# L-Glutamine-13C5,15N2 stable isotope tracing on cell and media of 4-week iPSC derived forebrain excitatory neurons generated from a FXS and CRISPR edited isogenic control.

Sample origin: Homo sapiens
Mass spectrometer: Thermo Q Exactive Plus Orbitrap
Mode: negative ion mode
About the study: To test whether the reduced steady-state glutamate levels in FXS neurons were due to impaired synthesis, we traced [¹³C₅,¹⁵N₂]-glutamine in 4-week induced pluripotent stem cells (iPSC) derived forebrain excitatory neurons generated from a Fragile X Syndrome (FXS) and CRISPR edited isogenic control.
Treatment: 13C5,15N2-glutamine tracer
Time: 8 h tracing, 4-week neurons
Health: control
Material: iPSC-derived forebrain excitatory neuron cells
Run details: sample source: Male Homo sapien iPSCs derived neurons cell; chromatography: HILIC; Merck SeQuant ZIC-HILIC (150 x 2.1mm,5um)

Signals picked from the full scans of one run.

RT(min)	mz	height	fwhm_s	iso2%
4.05	186.078	1.3e6	14	-
4.05	114.055	1.2e6	211	-
4.05	147.067	1.2e6	14	-
4.05	175.062	1.1e6	14	-
4.05	172.062	8.7e5	13	-
4.18	87.007	1.1e6	17	-
4.32	249.055	5.4e6	17	4
4.35	259.120	1.1e6	21	-
4.37	219.106	1.3e6	20	-
4.39	91.029	2.1e6	13	-
4.42	218.103	1.3e7	20	-
4.47	236.093	1.4e6	20	-
4.54	106.040	1.4e7	13	-
4.58	307.113	1.6e7	26	4
4.58	228.127	2.3e6	24	-
4.61	229.135	2.6e6	26	-
4.73	326.125	5.3e6	31	3
4.73	89.023	8.7e5	14	-
4.75	132.056	3.6e6	14	-
4.75	136.051	1.5e6	10	-
4.75	122.035	1.4e6	21	-
4.77	106.040	1.8e7	11	-
4.77	83.024	5.4e6	11	-
4.77	91.029	2.8e6	18	-
4.77	92.024	1.8e6	16	-
4.77	134.046	9.2e5	7	-
4.77	108.019	8.9e5	11	-
4.80	164.071	2.5e7	14	-
4.80	680.156	2.2e6	9	8
4.80	655.178	1.8e6	13	6
4.82	147.044	1.0e6	14	-
4.87	132.056	3.8e6	6	-
4.87	136.051	1.2e6	6	-
4.89	267.066	3.7e6	30	5
4.92	89.023	4.0e6	6	-
4.92	202.108	3.3e6	21	-
4.92	101.023	8.8e5	8	-
4.92	292.141	8.0e6	22	-
4.92	622.197	1.8e6	18	-
4.94	132.056	2.7e6	4	-
4.96	328.046	1.7e8	17	1
4.96	621.194	6.4e6	20	-
4.99	657.099	1.5e7	18	5
5.03	106.040	4.1e7	4	-
5.03	89.023	2.6e7	6	-
5.03	107.035	1.9e7	9	-
5.03	130.040	3.8e6	6	-
5.03	90.008	2.1e6	4	-
5.03	86.023	1.2e6	26	-
5.08	90.026	1.4e6	16	-
5.08	390.158	8.7e5	11	-
5.13	106.040	4.5e7	6	-
5.13	136.051	3.2e6	6	-
5.13	121.051	3.2e6	6	-
5.13	90.008	2.6e6	6	-
5.13	135.030	1.1e6	26	-
5.13	119.060	8.5e5	24	-
5.15	89.023	3.4e7	11	-
5.15	134.046	2.2e6	33	-
5.18	94.979	3.8e6	28	-
5.18	251.071	1.7e6	14	-
5.27	132.056	1.1e7	23	-
5.27	157.051	5.2e6	14	-
5.27	171.067	4.5e6	21	-
5.27	121.051	3.8e6	14	-
5.27	159.067	3.6e6	21	-
5.27	147.067	2.7e6	20	10
5.27	162.066	2.4e6	21	-
5.27	189.078	2.4e6	21	-
5.27	144.056	2.2e6	7	-
5.27	172.062	2.1e6	14	-
5.27	198.078	2.0e6	14	-
5.27	187.062	2.0e6	14	-
5.27	202.073	2.0e6	13	-
5.27	173.046	1.8e6	14	-
5.27	173.082	1.8e6	20	-
5.27	177.077	1.8e6	14	-
5.27	146.071	1.7e6	21	12
5.27	160.051	1.7e6	14	-
5.27	216.089	1.7e6	16	-
5.27	213.089	1.5e6	21	-
5.27	214.073	1.5e6	13	-
5.27	184.062	1.5e6	14	-
5.27	210.078	1.5e6	21	-
5.27	133.040	1.4e6	23	-
5.27	158.046	1.4e6	14	-
5.27	164.046	1.3e6	14	-
5.27	201.078	1.3e6	14	-
5.27	183.067	1.1e6	21	-
5.27	185.083	1.1e6	21	-
5.27	191.057	1.1e6	14	-
5.27	188.057	1.1e6	13	-
5.27	200.094	1.1e6	14	-
5.27	196.062	1.0e6	14	-
5.27	155.035	9.9e5	14	-
5.27	204.089	9.8e5	21	-
5.27	174.066	9.7e5	14	-
5.27	212.094	9.6e5	14	-
5.27	156.056	9.5e5	14	-
5.27	174.078	9.5e5	13	-
5.27	108.038	9.4e5	20	-
5.27	203.093	9.2e5	14	-
5.27	159.030	9.1e5	13	-
5.27	165.077	8.7e5	21	-
5.27	178.061	8.6e5	13	-
5.27	158.071	8.5e5	14	-
5.27	200.057	8.4e5	14	-
5.27	169.051	8.3e5	14	-
5.27	225.089	1.2e6	7	16
5.27	228.089	9.1e5	7	-
5.29	130.086	4.6e7	34	-
5.29	91.029	8.1e6	18	-
5.29	118.040	5.4e6	14	-
5.29	120.056	4.9e6	23	-
5.29	105.045	4.8e6	18	-
5.29	133.051	4.0e6	21	-
5.29	123.055	3.5e6	23	-
5.29	121.040	2.1e6	21	-
5.29	116.024	1.7e6	14	-
5.29	96.055	1.4e6	21	-
5.29	135.055	1.2e6	23	-
5.29	89.013	1.1e6	16	-
5.34	82.028	3.9e6	24	11
5.34	81.044	2.8e6	23	-
5.34	86.023	1.8e6	21	-
5.34	111.055	1.5e6	24	-
5.34	114.018	1.4e6	20	-
5.35	548.196	1.6e6	10	-
5.36	83.024	1.3e7	20	-
5.36	109.039	1.2e7	26	-
5.36	145.051	1.2e7	21	-
5.36	131.035	7.4e6	14	-
5.36	134.035	5.4e6	21	-
5.36	148.051	5.4e6	21	-
5.36	122.035	5.1e6	13	-
5.36	92.024	4.8e6	20	-
5.36	136.051	4.4e6	14	-
5.36	163.062	4.0e6	20	-
5.36	150.066	3.4e6	21	-
5.36	175.062	3.3e6	13	-
5.36	107.024	3.2e6	14	-
5.36	186.078	3.2e6	21	-
5.36	124.051	3.0e6	20	-
5.36	99.019	2.9e6	18	-
5.36	93.008	2.7e6	14	-
5.36	82.040	2.6e6	20	-
5.36	110.035	2.6e6	20	-
5.36	108.019	2.5e6	13	-
5.36	95.024	2.4e6	20	-
5.36	138.066	2.0e6	20	-
5.36	149.046	2.0e6	21	-
5.36	146.035	1.9e6	21	-
5.36	137.035	1.8e6	20	-
5.36	119.024	1.6e6	14	-
5.36	161.046	1.6e6	20	-
5.36	125.035	1.6e6	20	-
5.36	76.003	1.5e6	14	-
5.36	111.019	1.5e6	14	-
5.36	94.003	1.5e6	14	-
5.36	117.020	1.5e6	13	-
5.36	190.073	1.4e6	16	-
5.36	150.030	1.4e6	20	-
5.36	97.039	1.4e6	20	-
5.36	108.055	1.4e6	20	-
5.36	152.046	1.4e6	13	-
5.36	76.987	1.3e6	13	-
5.36	138.030	1.3e6	13	-
5.36	120.019	1.3e6	13	-
5.36	74.023	1.2e6	21	-
5.36	123.019	1.1e6	20	-
5.36	147.030	1.1e6	14	-
5.36	134.071	1.1e6	21	-
5.36	161.082	1.0e6	21	-
5.36	166.061	1.0e6	20	-
5.36	135.067	1.0e6	13	-
5.36	160.062	9.7e5	13	-
5.36	100.998	9.6e5	4	-
5.36	132.019	9.5e5	13	-
5.36	139.050	9.5e5	20	-
5.36	96.008	9.2e5	14	-
5.36	193.072	8.4e5	13	-
5.36	191.093	8.4e5	20	-
5.36	73.016	8.3e5	14	-
5.36	113.034	8.3e5	20	-
5.41	122.975	2.1e6	7	-
5.41	90.008	1.6e6	11	-
5.41	79.954	1.4e6	7	-
5.44	134.048	7.5e6	6	-
5.51	237.082	7.9e6	8	-
5.51	131.090	1.9e6	6	-
5.51	237.056	1.1e6	12	-
5.51	235.076	4.7e6	4	-
5.51	253.087	1.2e6	8	-
5.51	251.071	1.2e6	11	-
5.51	269.082	1.1e6	6	-
5.51	473.175	8.9e5	5	-
5.53	79.955	5.2e6	11	-
5.53	237.206	1.3e6	9	-
5.53	237.111	1.2e6	6	-
5.53	299.092	8.4e5	17	-
5.53	237.104	4.0e6	15	-
5.53	237.101	3.2e6	17	-
5.53	236.974	1.4e6	15	-
5.53	237.130	9.3e5	4	-
5.55	134.048	1.2e7	11	-
5.55	109.039	8.8e6	8	-
5.55	122.975	4.8e6	7	-
5.55	238.090	3.8e6	17	-
5.55	128.034	1.5e6	18	-
5.55	131.083	9.3e5	18	-
5.55	80.964	8.9e5	7	-
5.56	259.074	9.2e5	50	-
5.58	237.091	9.2e8	14	4
5.58	475.191	9.3e7	12	8
5.58	131.090	3.1e6	11	-
5.58	105.045	2.8e6	18	-
5.58	116.070	1.3e6	7	-
5.58	713.290	1.2e6	10	-
5.60	122.975	6.3e6	10	-
5.60	240.090	3.7e6	14	-
5.67	91.029	6.9e6	15	-
5.67	130.040	4.0e6	11	-
5.69	106.040	4.6e7	8	-
5.69	109.039	1.1e7	28	-
5.69	83.024	1.1e7	14	-
5.69	107.024	2.7e6	8	-
5.69	81.044	2.4e6	48	-
5.69	99.019	2.0e6	20	-
5.69	116.024	1.6e6	7	-
5.69	94.003	1.2e6	7	-
5.69	97.039	1.1e6	31	-
5.69	117.020	1.0e6	8	-
5.69	76.003	9.7e5	13	-
5.72	548.196	1.4e6	16	-
5.74	107.035	1.7e7	11	-
5.74	116.071	4.1e6	17	-
5.74	148.043	3.9e6	13	-
5.74	188.092	1.7e6	14	-
5.74	80.964	1.2e6	6	-
5.74	310.097	1.1e6	13	6
5.76	516.224	9.8e6	14	3
5.76	203.082	4.4e6	14	-
5.76	278.125	3.1e6	21	-
5.77	265.050	1.6e6	10	5
5.83	176.002	2.8e6	13	-
5.83	98.023	1.8e6	23	-
5.83	497.173	1.6e6	31	8
5.88	352.065	8.3e5	13	-
5.95	137.035	1.4e6	16	-
5.95	114.018	1.0e6	24	-
5.98	107.035	1.7e7	11	-
5.98	131.035	5.3e6	14	-
5.98	92.024	4.1e6	23	-
5.98	134.035	4.0e6	14	-
5.98	122.035	3.8e6	14	-
5.98	90.008	2.4e6	14	-
5.98	95.024	2.0e6	24	-
5.98	99.019	2.0e6	13	-
5.98	108.019	1.9e6	23	-
5.98	93.008	1.9e6	14	-
5.98	76.987	1.8e6	6	-
5.98	149.046	1.7e6	31	-
5.98	172.062	1.7e6	14	-
5.98	86.023	1.4e6	20	-
5.98	111.019	1.3e6	9	-
5.98	119.024	1.2e6	14	-
5.98	117.020	1.1e6	7	-
5.98	80.964	1.1e6	59	-
5.98	150.030	9.8e5	14	-
5.98	120.019	9.4e5	7	-
5.98	158.046	9.2e5	14	-
5.98	135.030	8.9e5	14	-
6.03	161.008	1.2e6	13	-
6.03	99.007	9.3e5	13	-
6.22	151.025	1.1e6	13	-
6.38	116.070	3.8e7	14	-
6.38	94.979	6.3e6	106	-
6.41	166.053	9.8e5	56	-
6.43	106.040	2.2e7	6	-
6.43	172.957	1.9e6	36	-
6.46	122.975	2.8e6	17	-
6.50	107.035	2.1e7	7	-
6.50	134.035	4.6e6	10	-
6.50	136.050	4.1e6	10	-
6.50	186.078	2.8e6	10	-
6.50	81.044	2.5e6	24	-
6.50	93.008	2.4e6	10	-
6.50	110.035	2.4e6	10	-
6.50	114.055	2.2e6	78	-
6.50	189.077	2.1e6	10	-
6.50	187.062	1.7e6	9	-
6.50	198.078	1.7e6	9	-
6.50	125.034	1.6e6	17	-
6.50	94.003	1.5e6	6	-
6.50	202.073	1.5e6	9	12
6.50	158.046	1.2e6	6	-
6.50	152.045	1.2e6	10	-
6.50	117.019	1.2e6	9	-
6.50	184.062	1.2e6	9	-
6.50	166.061	1.1e6	10	-
6.50	134.071	1.1e6	29	-
6.50	138.030	1.0e6	10	-
6.50	185.082	9.3e5	10	-
6.50	139.050	9.3e5	10	-
6.50	135.030	9.0e5	10	-
6.50	174.066	9.0e5	9	-
6.50	174.078	8.8e5	6	-
6.55	105.018	1.2e6	4	-
6.62	114.055	4.8e6	13	-
6.62	105.018	2.3e6	11	-
6.65	109.039	1.5e7	7	-
6.65	132.056	1.4e7	7	-
6.65	145.051	1.4e7	7	-
6.65	131.035	1.0e7	6	20
6.65	91.029	8.7e6	7	-
6.65	118.040	7.0e6	7	-
6.65	134.035	6.6e6	6	-
6.65	148.051	6.5e6	7	-
6.65	130.040	6.1e6	7	12
6.65	157.051	6.1e6	7	-
6.65	122.035	6.0e6	7	-
6.65	120.056	6.0e6	7	4
6.65	121.051	5.4e6	7	-
6.65	133.051	5.0e6	7	-
6.65	82.028	4.6e6	7	-
6.65	163.062	4.4e6	7	-
6.65	159.067	4.3e6	7	-
6.65	90.008	4.1e6	6	-
6.65	175.062	3.7e6	7	-
6.65	107.024	3.6e6	7	-
6.65	124.050	3.6e6	7	-
6.65	107.043	3.5e6	7	-
6.65	147.067	3.4e6	7	-
6.65	93.008	3.4e6	6	-
6.65	162.066	3.0e6	7	-
6.65	121.040	2.7e6	7	-
6.65	144.056	2.7e6	7	41
6.65	172.062	2.6e6	7	-
6.65	108.019	2.4e6	6	-
6.65	160.051	2.4e6	7	-
6.65	149.046	2.3e6	6	-
6.65	177.077	2.3e6	7	-
6.65	173.046	2.2e6	6	-
6.65	119.024	2.2e6	7	-
6.65	146.035	2.2e6	7	-
6.65	116.024	2.1e6	6	-
6.65	161.046	2.0e6	7	-
6.65	125.034	1.7e6	7	-
6.65	214.073	1.7e6	7	-
6.65	216.089	1.6e6	7	-
6.65	164.046	1.6e6	6	-
6.65	213.089	1.6e6	7	-
6.65	210.078	1.6e6	7	-
6.65	117.020	1.6e6	4	-
6.65	135.055	1.6e6	7	-
6.65	183.067	1.5e6	6	-
6.65	114.018	1.5e6	7	-
6.65	150.030	1.5e6	6	-
6.65	190.073	1.5e6	7	-
6.65	225.089	1.5e6	3	-
6.65	89.013	1.5e6	6	-
6.65	201.078	1.5e6	7	-
6.65	196.061	1.5e6	14	-
6.65	123.019	1.4e6	6	-
6.65	108.038	1.4e6	7	-
6.65	120.019	1.3e6	6	-
6.65	152.046	1.3e6	7	-
6.65	147.030	1.3e6	6	-
6.65	166.061	1.3e6	7	-
6.65	161.082	1.3e6	7	-
6.65	138.030	1.2e6	7	-
6.65	134.071	1.2e6	7	-
6.65	94.003	1.2e6	6	-
6.65	200.094	1.2e6	7	-
6.65	191.057	1.2e6	7	-
6.65	135.030	1.2e6	6	-
6.65	228.089	1.2e6	3	-
6.65	156.056	1.1e6	7	-
6.65	155.035	1.1e6	7	-
6.65	159.030	1.1e6	6	-
6.65	76.003	1.1e6	6	-
6.65	158.035	1.0e6	6	-
6.65	188.057	1.0e6	7	-
6.65	119.060	1.0e6	17	-
6.65	164.082	1.0e6	6	-
6.65	205.073	1.0e6	6	-
6.65	178.061	9.8e5	7	-
6.65	200.057	9.7e5	7	-
6.65	191.093	9.7e5	6	-
6.65	142.040	9.5e5	7	-
6.65	151.050	9.4e5	7	-
6.65	169.051	9.1e5	7	-
6.65	143.035	9.0e5	6	-
6.65	96.008	8.9e5	6	-
6.65	199.062	8.7e5	7	-
6.65	160.062	8.5e5	6	-
6.67	342.120	6.7e6	12	2
6.67	252.088	2.0e6	13	-
6.74	180.066	3.8e7	13	-
6.74	383.123	5.0e6	11	3
